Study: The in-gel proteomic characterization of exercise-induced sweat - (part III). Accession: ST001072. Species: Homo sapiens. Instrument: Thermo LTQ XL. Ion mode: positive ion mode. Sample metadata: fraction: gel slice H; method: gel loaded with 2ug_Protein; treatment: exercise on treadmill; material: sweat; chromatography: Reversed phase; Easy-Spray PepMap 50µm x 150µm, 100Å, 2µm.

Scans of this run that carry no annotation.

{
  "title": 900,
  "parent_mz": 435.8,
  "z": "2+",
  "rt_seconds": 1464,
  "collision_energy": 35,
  "peakList": [[744.6, 26], [743.6, 100], [725.6, 3], [673.7, 4], [672.6, 17], [571.5, 3], [472.4, 6], [427.0, 22], [425.8, 3], [418.2, 3], [417.1, 4], [399.2, 2]]
}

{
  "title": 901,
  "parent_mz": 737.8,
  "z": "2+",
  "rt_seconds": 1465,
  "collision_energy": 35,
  "peakList": [[1271.6, 12], [1157.7, 14], [971.5, 11], [960.3, 10], [883.5, 29], [865.5, 26], [856.5, 7], [852.6, 32], [852.0, 29], [847.3, 6], [755.4, 10], [727.1, 6], [725.6, 6], [723.9, 6], [721.8, 7], [720.7, 28], [719.6, 15], [718.8, 9], [717.2, 5], [716.0, 5], [707.2, 8], [706.1, 7], [702.4, 5], [683.2, 4], [682.0, 100], [652.9, 26], [644.0, 5], [592.4, 65]]
}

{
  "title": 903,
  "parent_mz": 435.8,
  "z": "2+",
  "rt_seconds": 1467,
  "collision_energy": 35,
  "peakList": [[744.6, 22], [743.6, 100], [725.6, 3], [673.5, 3], [672.5, 18], [571.5, 3], [472.4, 5], [427.0, 18], [418.1, 3], [417.1, 2]]
}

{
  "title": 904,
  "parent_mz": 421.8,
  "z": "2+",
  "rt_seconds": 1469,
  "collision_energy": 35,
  "peakList": [[672.6, 10], [571.4, 3], [472.3, 12], [412.9, 100], [404.1, 8], [403.2, 6], [385.4, 3], [371.2, 2], [353.2, 3], [336.7, 2], [327.8, 4], [272.3, 3], [210.0, 17]]
}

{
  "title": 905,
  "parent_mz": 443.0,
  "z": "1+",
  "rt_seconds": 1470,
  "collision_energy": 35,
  "peakList": [[434.6, 21], [433.5, 21], [428.5, 10], [427.4, 7], [426.3, 56], [425.4, 52], [424.5, 31], [421.5, 6], [420.0, 6], [413.7, 10], [412.8, 5], [412.2, 6], [409.4, 4], [408.2, 6], [407.3, 10], [397.5, 5], [354.6, 5], [336.0, 12], [329.2, 5], [323.1, 16], [266.0, 100], [265.1, 32], [255.2, 12], [232.1, 10], [226.1, 5], [212.0, 7], [200.0, 39], [156.0, 6]]
}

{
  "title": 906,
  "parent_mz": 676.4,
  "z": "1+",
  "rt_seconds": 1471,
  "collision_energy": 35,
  "peakList": [[667.5, 18], [666.6, 27], [664.2, 13], [661.0, 27], [659.4, 25], [658.5, 100], [657.7, 48], [646.5, 17], [640.5, 15], [631.6, 26], [630.8, 21], [628.5, 19], [612.7, 16], [530.5, 29], [512.3, 43], [502.4, 47], [494.3, 24], [401.2, 29], [399.1, 18], [389.3, 36], [373.2, 15], [356.2, 13], [288.0, 23], [276.1, 36], [270.0, 54], [258.2, 41], [243.1, 13], [222.1, 17]]
}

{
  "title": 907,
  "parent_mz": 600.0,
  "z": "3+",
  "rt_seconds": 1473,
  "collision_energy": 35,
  "peakList": [[936.6, 22], [935.6, 50], [837.5, 25], [836.5, 71], [800.8, 18], [724.5, 16], [723.5, 53], [652.4, 47], [623.5, 35], [590.6, 18], [589.7, 20], [588.6, 22], [585.5, 20], [582.4, 51], [581.4, 33], [574.5, 29], [573.9, 43], [566.4, 21], [554.5, 17], [553.4, 55], [538.6, 86], [482.1, 100], [473.3, 22], [468.1, 18], [433.0, 20], [432.3, 67], [423.5, 30], [381.9, 16]]
}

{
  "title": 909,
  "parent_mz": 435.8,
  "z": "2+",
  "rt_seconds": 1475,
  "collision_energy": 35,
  "peakList": [[744.6, 24], [743.6, 100], [725.6, 3], [673.6, 4], [672.6, 18], [571.5, 2], [472.5, 5], [427.1, 19], [425.9, 2], [418.1, 4], [417.1, 4]]
}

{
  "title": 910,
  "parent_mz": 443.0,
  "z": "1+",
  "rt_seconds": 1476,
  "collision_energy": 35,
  "peakList": [[434.9, 19], [434.0, 38], [433.3, 11], [428.2, 9], [427.1, 6], [426.2, 73], [425.3, 75], [424.3, 36], [420.3, 6], [414.1, 10], [412.5, 10], [408.3, 6], [407.2, 12], [398.7, 8], [397.5, 6], [355.2, 5], [336.2, 15], [328.8, 7], [323.0, 16], [314.3, 7], [286.2, 5], [266.1, 100], [265.1, 41], [255.1, 16], [232.1, 12], [212.1, 5], [200.1, 39], [156.1, 8]]
}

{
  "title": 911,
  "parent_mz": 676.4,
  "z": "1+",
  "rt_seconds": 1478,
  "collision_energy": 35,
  "peakList": [[667.3, 11], [666.6, 16], [664.4, 19], [659.3, 20], [658.4, 100], [657.6, 36], [656.0, 13], [640.4, 15], [631.5, 37], [630.3, 11], [628.4, 12], [530.4, 39], [512.3, 33], [502.4, 50], [494.3, 18], [484.3, 13], [401.5, 19], [399.3, 17], [389.4, 38], [373.4, 13], [371.3, 10], [354.2, 13], [288.2, 15], [276.2, 28], [270.2, 30], [258.1, 27], [242.9, 17], [240.1, 14]]
}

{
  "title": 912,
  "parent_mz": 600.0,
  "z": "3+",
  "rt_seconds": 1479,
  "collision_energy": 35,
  "peakList": [[936.6, 25], [935.6, 62], [837.5, 25], [836.5, 90], [724.5, 19], [723.5, 47], [652.4, 62], [623.6, 38], [591.2, 34], [590.0, 14], [588.4, 33], [585.6, 27], [582.3, 67], [581.2, 36], [574.1, 66], [565.4, 34], [554.4, 20], [553.4, 46], [538.6, 77], [496.2, 15], [482.0, 100], [473.4, 26], [432.4, 88], [423.7, 28], [397.0, 14], [396.2, 16], [388.0, 14], [381.9, 28]]
}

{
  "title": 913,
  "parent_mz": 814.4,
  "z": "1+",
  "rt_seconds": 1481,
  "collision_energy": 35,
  "peakList": [[797.5, 2], [796.6, 5], [795.8, 5], [628.6, 3], [513.5, 100], [496.5, 2]]
}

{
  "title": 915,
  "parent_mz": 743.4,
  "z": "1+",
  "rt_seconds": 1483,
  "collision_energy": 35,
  "peakList": [[726.5, 13], [725.6, 100], [713.6, 9], [708.5, 4], [707.5, 6], [701.5, 3], [699.5, 54], [681.5, 8], [664.5, 6], [654.5, 3], [571.5, 5], [472.3, 9], [454.3, 12], [444.2, 2], [436.2, 18], [426.3, 3], [409.4, 2], [408.3, 3], [385.4, 6], [368.3, 5], [355.2, 5], [341.2, 5], [337.1, 15], [326.4, 2], [320.1, 19], [272.1, 15], [255.2, 22], [254.3, 5]]
}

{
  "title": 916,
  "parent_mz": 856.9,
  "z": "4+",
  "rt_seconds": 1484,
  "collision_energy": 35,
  "peakList": [[1133.8, 3], [1054.9, 6], [1049.9, 15], [974.5, 10], [972.0, 2], [950.8, 15], [927.1, 20], [898.2, 11], [879.1, 9], [874.5, 18], [805.5, 7], [787.7, 100], [783.3, 6], [647.4, 3], [513.4, 10]]
}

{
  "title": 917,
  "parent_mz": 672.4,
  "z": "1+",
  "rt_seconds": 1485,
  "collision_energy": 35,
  "peakList": [[655.6, 16], [654.6, 30], [653.9, 7], [642.5, 8], [638.6, 3], [637.5, 8], [636.4, 4], [630.4, 2], [628.5, 100], [619.5, 3], [611.5, 3], [610.5, 5], [593.5, 7], [571.6, 3], [472.4, 6], [455.4, 3], [454.4, 3], [385.5, 5], [383.2, 4], [368.4, 4], [355.1, 3], [288.2, 4], [272.2, 11], [270.1, 8], [255.1, 36], [254.2, 3], [212.2, 5]]
}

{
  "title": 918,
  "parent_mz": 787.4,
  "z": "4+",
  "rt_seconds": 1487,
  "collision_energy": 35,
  "peakList": [[1311.1, 6], [1205.5, 4], [1204.9, 7], [1134.2, 6], [1090.1, 3], [1055.7, 8], [1054.8, 30], [974.6, 28], [968.7, 5], [950.7, 9], [927.3, 23], [904.2, 4], [898.2, 20], [879.2, 35], [874.5, 100], [873.1, 10], [869.1, 5], [868.4, 4], [814.5, 3], [769.5, 7], [737.0, 5], [716.4, 5], [628.5, 4], [514.5, 7], [513.4, 46], [509.3, 7], [438.1, 5], [298.1, 6]]
}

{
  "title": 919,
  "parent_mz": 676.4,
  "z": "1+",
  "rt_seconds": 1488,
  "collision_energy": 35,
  "peakList": [[666.8, 16], [660.8, 15], [659.4, 25], [658.5, 100], [657.7, 40], [654.3, 16], [645.2, 11], [640.3, 18], [631.5, 24], [623.3, 11], [530.5, 17], [512.3, 40], [502.4, 60], [494.2, 23], [484.3, 11], [467.4, 13], [401.2, 15], [399.3, 23], [389.3, 49], [373.1, 17], [372.2, 10], [354.2, 16], [288.2, 18], [276.2, 36], [270.1, 37], [258.2, 40], [243.1, 12], [240.1, 19]]
}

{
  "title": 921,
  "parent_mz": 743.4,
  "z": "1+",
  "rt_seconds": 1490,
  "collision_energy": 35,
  "peakList": [[726.5, 15], [725.5, 100], [713.5, 10], [708.6, 4], [707.6, 6], [699.6, 51], [681.5, 7], [664.5, 6], [654.5, 3], [571.4, 5], [472.3, 8], [454.2, 12], [436.2, 16], [427.3, 3], [426.3, 3], [409.3, 4], [408.3, 3], [385.4, 5], [368.3, 4], [359.2, 3], [355.1, 5], [341.1, 5], [337.1, 14], [326.3, 3], [320.1, 19], [272.2, 14], [255.2, 24], [254.1, 3]]
}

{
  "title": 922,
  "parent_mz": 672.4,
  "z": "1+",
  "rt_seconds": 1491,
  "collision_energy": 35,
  "peakList": [[655.6, 16], [654.6, 31], [653.8, 5], [642.5, 7], [638.6, 3], [637.5, 6], [636.7, 4], [628.5, 100], [619.5, 4], [611.4, 3], [610.5, 4], [593.5, 7], [571.4, 3], [556.5, 3], [472.3, 7], [455.4, 3], [454.4, 3], [385.3, 5], [383.3, 3], [368.4, 4], [355.2, 3], [288.2, 4], [272.1, 12], [270.1, 7], [255.1, 41], [212.1, 4]]
}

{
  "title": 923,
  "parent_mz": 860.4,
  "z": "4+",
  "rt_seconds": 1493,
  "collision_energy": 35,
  "peakList": [[1140.8, 3], [1062.2, 4], [1061.6, 3], [1054.8, 14], [1054.2, 2], [979.8, 3], [979.1, 7], [976.8, 4], [955.6, 17], [931.9, 23], [902.9, 15], [883.7, 7], [879.2, 25], [805.4, 6], [791.4, 100], [790.8, 11], [787.5, 2], [786.7, 5], [734.4, 2], [647.3, 3], [513.4, 11]]
}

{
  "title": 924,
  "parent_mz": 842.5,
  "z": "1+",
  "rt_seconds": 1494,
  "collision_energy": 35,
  "peakList": [[825.6, 18], [824.7, 100], [824.0, 13], [812.7, 16], [807.6, 7], [806.6, 5], [798.6, 73], [780.6, 10], [762.8, 5], [672.5, 7], [571.6, 13], [553.4, 25], [535.3, 27], [508.3, 7], [507.3, 5], [482.2, 6], [472.3, 14], [454.2, 18], [436.2, 46], [422.3, 7], [385.3, 8], [353.1, 7], [320.3, 5], [306.2, 5], [282.0, 7], [272.1, 19], [255.2, 14], [254.1, 6]]
}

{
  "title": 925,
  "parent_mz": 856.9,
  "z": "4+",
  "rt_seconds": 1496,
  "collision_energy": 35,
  "peakList": [[1133.8, 3], [1054.8, 6], [1049.9, 15], [974.5, 8], [971.8, 2], [950.9, 14], [927.2, 19], [926.5, 4], [898.1, 12], [879.0, 7], [874.5, 16], [805.4, 6], [787.7, 100], [783.2, 9], [647.4, 3], [513.4, 10]]
}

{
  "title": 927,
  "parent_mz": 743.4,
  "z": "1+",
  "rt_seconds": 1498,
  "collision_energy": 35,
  "peakList": [[726.6, 13], [725.5, 100], [713.5, 10], [708.5, 5], [707.5, 6], [701.6, 3], [699.6, 51], [681.5, 7], [664.5, 6], [654.4, 3], [571.5, 6], [472.3, 8], [454.3, 12], [444.4, 3], [436.2, 18], [426.3, 4], [409.3, 3], [408.3, 3], [385.3, 7], [368.3, 5], [359.2, 3], [355.1, 5], [341.2, 4], [337.1, 14], [320.1, 19], [272.2, 14], [255.2, 25], [254.1, 4]]
}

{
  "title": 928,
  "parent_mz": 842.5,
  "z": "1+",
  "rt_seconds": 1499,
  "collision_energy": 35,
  "peakList": [[825.6, 20], [824.6, 100], [823.9, 12], [812.6, 19], [807.6, 8], [806.5, 8], [798.7, 71], [798.0, 10], [780.6, 11], [672.5, 7], [654.5, 6], [571.5, 14], [553.4, 24], [535.3, 29], [508.3, 7], [507.4, 6], [482.3, 7], [472.4, 12], [454.3, 19], [436.2, 51], [385.4, 7], [368.2, 10], [353.1, 9], [320.2, 7], [306.2, 7], [272.3, 15], [255.1, 14], [254.1, 5]]
}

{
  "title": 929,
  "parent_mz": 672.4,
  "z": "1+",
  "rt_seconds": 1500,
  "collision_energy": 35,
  "peakList": [[655.5, 16], [654.5, 32], [653.3, 2], [642.5, 8], [638.4, 2], [637.5, 8], [636.6, 4], [630.5, 2], [628.5, 100], [619.6, 4], [611.5, 4], [610.6, 5], [593.5, 7], [571.5, 3], [556.4, 3], [472.4, 6], [455.4, 3], [454.4, 3], [385.3, 5], [383.1, 5], [368.4, 5], [288.2, 3], [272.2, 12], [270.1, 8], [255.2, 35], [254.5, 4], [212.3, 4]]
}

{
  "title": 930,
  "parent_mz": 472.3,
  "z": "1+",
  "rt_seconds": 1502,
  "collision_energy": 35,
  "peakList": [[455.4, 8], [454.3, 23], [442.4, 23], [437.3, 4], [436.3, 5], [393.5, 3], [385.3, 3], [324.2, 3], [280.2, 6], [272.2, 43], [255.2, 100], [254.4, 14], [230.1, 3], [212.1, 13], [175.1, 20], [158.1, 9], [157.1, 2], [140.1, 8]]
}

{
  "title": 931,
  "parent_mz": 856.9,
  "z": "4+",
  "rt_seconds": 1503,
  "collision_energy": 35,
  "peakList": [[1169.4, 2], [1133.9, 3], [1054.8, 6], [1049.8, 14], [974.6, 8], [971.8, 4], [950.9, 14], [927.1, 18], [898.1, 11], [879.1, 7], [874.5, 17], [805.4, 6], [787.7, 100], [783.2, 4], [647.4, 3], [513.4, 10]]
}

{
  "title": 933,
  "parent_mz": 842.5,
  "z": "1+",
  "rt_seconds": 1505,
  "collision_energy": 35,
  "peakList": [[825.6, 19], [824.7, 100], [824.0, 15], [812.8, 17], [806.7, 8], [800.5, 6], [798.6, 81], [780.6, 10], [672.6, 7], [571.4, 13], [553.4, 23], [535.3, 29], [525.3, 6], [508.4, 7], [482.3, 6], [472.3, 11], [454.2, 19], [436.1, 47], [422.2, 7], [385.4, 8], [383.2, 6], [353.1, 8], [320.2, 6], [306.2, 6], [282.1, 8], [272.2, 14], [255.2, 14], [254.2, 6]]
}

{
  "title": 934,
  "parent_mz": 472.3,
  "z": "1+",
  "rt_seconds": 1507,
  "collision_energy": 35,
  "peakList": [[463.1, 2], [455.5, 8], [454.4, 20], [442.3, 21], [437.3, 3], [436.4, 5], [393.3, 3], [385.3, 3], [324.3, 2], [280.2, 7], [272.2, 42], [255.2, 100], [254.4, 15], [230.2, 3], [212.2, 13], [175.1, 19], [158.0, 9], [140.1, 8]]
}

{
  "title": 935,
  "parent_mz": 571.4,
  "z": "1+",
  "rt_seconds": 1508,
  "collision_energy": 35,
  "peakList": [[562.0, 6], [561.1, 2], [554.6, 29], [553.4, 100], [541.4, 17], [537.5, 5], [536.5, 5], [535.5, 7], [525.5, 2], [472.5, 4], [454.3, 6], [437.4, 2], [406.5, 2], [385.4, 9], [368.2, 15], [354.3, 12], [351.3, 5], [350.3, 2], [272.3, 24], [271.4, 3], [255.2, 71], [254.1, 4], [212.2, 15], [175.1, 7]]
}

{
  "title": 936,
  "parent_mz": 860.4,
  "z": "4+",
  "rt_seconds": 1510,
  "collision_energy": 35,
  "peakList": [[1140.9, 3], [1061.8, 5], [1054.7, 13], [979.2, 6], [976.5, 5], [955.6, 17], [932.0, 21], [902.9, 13], [883.8, 8], [879.7, 6], [879.1, 20], [805.3, 5], [792.3, 3], [791.3, 100], [787.7, 3], [786.9, 7], [741.6, 2], [647.4, 3], [513.4, 10]]
}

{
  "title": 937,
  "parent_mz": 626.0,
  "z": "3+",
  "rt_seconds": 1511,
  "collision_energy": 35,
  "peakList": [[889.0, 6], [807.7, 100], [798.8, 10], [788.8, 3], [772.1, 18], [731.6, 3], [692.0, 7], [618.5, 4], [616.9, 3], [616.0, 5], [614.7, 3], [614.0, 4], [609.1, 2], [608.3, 10], [607.3, 10], [604.7, 2], [600.4, 3], [595.4, 2], [593.3, 4], [589.9, 3], [580.2, 2], [577.9, 7], [573.2, 6], [538.7, 2], [527.3, 3], [444.4, 3], [263.1, 4], [235.2, 4]]
}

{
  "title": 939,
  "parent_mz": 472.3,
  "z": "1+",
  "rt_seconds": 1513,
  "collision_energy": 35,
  "peakList": [[463.0, 3], [455.4, 7], [454.5, 19], [453.8, 4], [442.3, 21], [437.3, 3], [436.3, 4], [430.3, 2], [393.2, 4], [385.5, 3], [324.1, 2], [280.2, 7], [272.2, 42], [255.1, 100], [254.4, 15], [230.1, 4], [212.1, 14], [210.1, 2], [195.1, 2], [194.1, 2], [175.1, 21], [158.1, 9], [157.1, 3], [140.1, 8]]
}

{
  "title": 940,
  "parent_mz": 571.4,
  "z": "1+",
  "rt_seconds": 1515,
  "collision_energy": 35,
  "peakList": [[561.9, 6], [561.3, 3], [554.4, 30], [553.4, 100], [552.7, 8], [541.4, 20], [537.6, 3], [536.4, 4], [535.3, 9], [525.4, 3], [482.4, 2], [472.4, 5], [454.3, 6], [437.3, 4], [420.4, 2], [406.4, 2], [385.4, 7], [368.4, 18], [354.2, 10], [351.3, 5], [323.3, 2], [296.0, 2], [282.0, 3], [272.2, 24], [271.1, 2], [255.1, 81], [212.1, 16], [175.1, 8]]
}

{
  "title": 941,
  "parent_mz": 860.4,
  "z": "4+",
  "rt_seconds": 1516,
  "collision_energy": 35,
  "peakList": [[1140.8, 2], [1062.3, 3], [1061.6, 3], [1054.7, 13], [979.3, 9], [976.4, 2], [955.8, 11], [955.1, 3], [931.9, 23], [903.0, 12], [884.4, 2], [883.7, 5], [879.2, 22], [842.5, 2], [806.5, 2], [805.5, 6], [792.1, 3], [791.3, 100], [787.3, 4], [786.6, 4], [647.3, 3], [513.4, 9]]
}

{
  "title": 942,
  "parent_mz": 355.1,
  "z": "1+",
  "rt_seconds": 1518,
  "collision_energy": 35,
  "peakList": [[339.0, 4], [338.1, 2], [337.1, 6], [336.3, 2], [285.0, 15], [269.1, 2], [267.0, 100]]
}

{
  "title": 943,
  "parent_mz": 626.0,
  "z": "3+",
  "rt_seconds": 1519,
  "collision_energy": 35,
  "peakList": [[889.2, 8], [807.8, 100], [799.6, 2], [798.9, 9], [772.2, 16], [731.6, 2], [692.2, 5], [618.4, 6], [617.2, 3], [616.1, 5], [614.4, 4], [609.4, 3], [608.5, 5], [607.5, 7], [593.2, 3], [578.1, 4], [573.4, 5], [538.8, 3], [531.6, 2], [527.4, 3], [263.0, 3], [235.1, 4]]
}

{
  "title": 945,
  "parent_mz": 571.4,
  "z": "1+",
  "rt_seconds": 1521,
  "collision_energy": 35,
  "peakList": [[562.7, 3], [561.6, 7], [559.5, 2], [554.4, 29], [553.4, 100], [541.4, 19], [537.4, 3], [536.3, 5], [535.3, 7], [525.5, 3], [472.5, 5], [454.4, 7], [385.4, 8], [368.2, 17], [354.2, 12], [351.3, 4], [350.3, 2], [272.2, 22], [255.2, 66], [254.6, 12], [212.1, 16], [210.2, 2], [175.0, 7]]
}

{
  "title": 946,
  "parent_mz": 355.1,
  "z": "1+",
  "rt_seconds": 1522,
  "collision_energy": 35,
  "peakList": [[339.1, 4], [338.1, 2], [337.2, 5], [336.4, 2], [311.2, 3], [284.9, 18], [269.0, 2], [267.0, 100]]
}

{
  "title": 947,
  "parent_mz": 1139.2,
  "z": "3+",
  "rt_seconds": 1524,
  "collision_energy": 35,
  "peakList": [[1456.9, 8], [1456.1, 5], [1453.2, 19], [1452.3, 35], [1443.7, 6], [1421.8, 7], [1421.0, 10], [1395.1, 5], [1386.0, 22], [1385.3, 11], [1342.8, 10], [1341.9, 19], [1314.3, 7], [1313.4, 22], [1306.9, 61], [1306.2, 46], [1304.4, 5], [1123.0, 5], [1122.1, 5], [1100.9, 11], [1100.1, 7], [1047.0, 100], [1041.0, 12], [805.5, 11], [787.3, 5], [716.2, 5], [514.4, 7], [513.4, 48]]
}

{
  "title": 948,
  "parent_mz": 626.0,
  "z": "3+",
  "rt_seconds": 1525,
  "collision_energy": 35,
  "peakList": [[889.3, 9], [808.6, 2], [807.8, 100], [799.1, 10], [788.5, 2], [772.3, 15], [692.0, 4], [683.6, 2], [618.4, 6], [617.3, 3], [616.4, 5], [614.2, 4], [608.3, 9], [607.4, 4], [595.5, 2], [593.6, 3], [578.1, 4], [573.6, 5], [538.8, 3], [531.4, 3], [527.4, 2], [263.1, 5], [235.1, 4]]
}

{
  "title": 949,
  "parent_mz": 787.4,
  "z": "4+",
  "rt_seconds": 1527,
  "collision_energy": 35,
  "peakList": [[1205.3, 10], [1134.3, 9], [1090.7, 10], [1055.3, 50], [1054.4, 21], [975.2, 23], [974.4, 26], [951.6, 10], [950.8, 14], [927.2, 34], [898.7, 12], [898.0, 19], [879.7, 24], [879.1, 48], [875.0, 82], [874.3, 100], [873.0, 15], [868.8, 10], [843.2, 10], [771.5, 9], [770.5, 16], [769.7, 14], [769.1, 14], [514.5, 19], [513.4, 77], [509.4, 10], [438.2, 10], [298.1, 11]]
}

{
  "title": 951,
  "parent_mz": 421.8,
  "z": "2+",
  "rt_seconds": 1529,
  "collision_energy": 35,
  "peakList": [[672.6, 10], [571.5, 4], [472.4, 11], [412.9, 100], [404.1, 6], [403.1, 4], [385.3, 3], [353.2, 3], [336.7, 3], [327.8, 5], [272.2, 4], [210.1, 4]]
}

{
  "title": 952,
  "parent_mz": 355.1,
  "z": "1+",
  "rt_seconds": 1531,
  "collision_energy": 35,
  "peakList": [[339.2, 4], [338.4, 3], [337.1, 6], [311.3, 2], [285.0, 16], [284.4, 2], [267.0, 100]]
}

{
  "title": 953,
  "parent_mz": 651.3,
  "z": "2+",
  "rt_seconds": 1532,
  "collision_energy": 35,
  "peakList": [[1155.7, 24], [1117.7, 46], [1056.4, 36], [988.6, 68], [927.5, 27], [879.6, 15], [859.5, 63], [788.5, 100], [682.3, 15], [674.7, 30], [642.5, 25], [641.7, 48], [634.6, 20], [633.7, 58], [632.8, 42], [628.6, 17], [622.4, 15], [621.1, 16], [612.2, 12], [603.4, 47], [559.3, 34], [514.4, 21], [492.9, 25], [488.3, 15], [443.4, 22], [409.3, 16], [375.3, 19], [357.2, 15]]
}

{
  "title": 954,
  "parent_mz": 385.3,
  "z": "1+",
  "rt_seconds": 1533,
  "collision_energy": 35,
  "peakList": [[384.9, 7], [376.5, 5], [375.3, 4], [368.3, 31], [367.1, 73], [357.2, 4], [356.2, 5], [351.4, 4], [350.3, 8], [349.2, 100], [342.2, 3], [341.1, 3], [339.2, 3], [332.2, 14], [325.3, 3], [323.3, 9], [313.4, 3], [306.5, 3], [298.0, 7], [282.2, 4], [272.2, 4], [271.1, 4], [264.3, 3], [255.3, 4], [207.0, 4], [175.1, 92], [158.2, 5], [157.2, 4]]
}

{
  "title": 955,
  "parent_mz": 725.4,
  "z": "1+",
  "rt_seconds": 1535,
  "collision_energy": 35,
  "peakList": [[716.2, 12], [715.4, 8], [708.6, 31], [707.6, 100], [706.6, 27], [697.6, 9], [695.7, 8], [690.7, 15], [689.6, 11], [681.7, 26], [680.7, 12], [679.0, 7], [665.5, 9], [664.5, 48], [663.6, 8], [619.3, 10], [611.0, 22], [597.4, 16], [593.9, 10], [514.2, 9], [454.4, 38], [436.3, 11], [426.4, 12], [420.4, 6], [385.4, 6], [320.3, 10], [272.2, 18], [255.0, 30]]
}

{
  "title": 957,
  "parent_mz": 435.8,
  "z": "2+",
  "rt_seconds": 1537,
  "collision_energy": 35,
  "peakList": [[744.6, 23], [743.5, 100], [725.6, 4], [673.7, 3], [672.6, 17], [571.5, 3], [472.4, 6], [427.0, 18], [426.3, 10], [417.3, 6], [322.7, 3]]
}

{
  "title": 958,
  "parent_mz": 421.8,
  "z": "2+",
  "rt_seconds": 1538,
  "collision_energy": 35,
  "peakList": [[672.6, 10], [571.5, 3], [472.4, 11], [412.8, 100], [404.1, 5], [403.1, 5], [385.3, 3], [353.1, 3], [336.7, 3], [327.7, 5], [272.2, 3], [210.0, 3]]
}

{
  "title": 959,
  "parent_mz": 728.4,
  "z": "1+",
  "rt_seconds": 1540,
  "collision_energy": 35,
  "peakList": [[711.5, 2], [556.4, 100], [538.4, 2]]
}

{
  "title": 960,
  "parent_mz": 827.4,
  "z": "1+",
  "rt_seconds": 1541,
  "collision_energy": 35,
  "peakList": [[810.5, 5], [809.5, 3], [556.4, 100], [539.5, 3], [538.5, 4], [443.4, 3], [329.3, 2]]
}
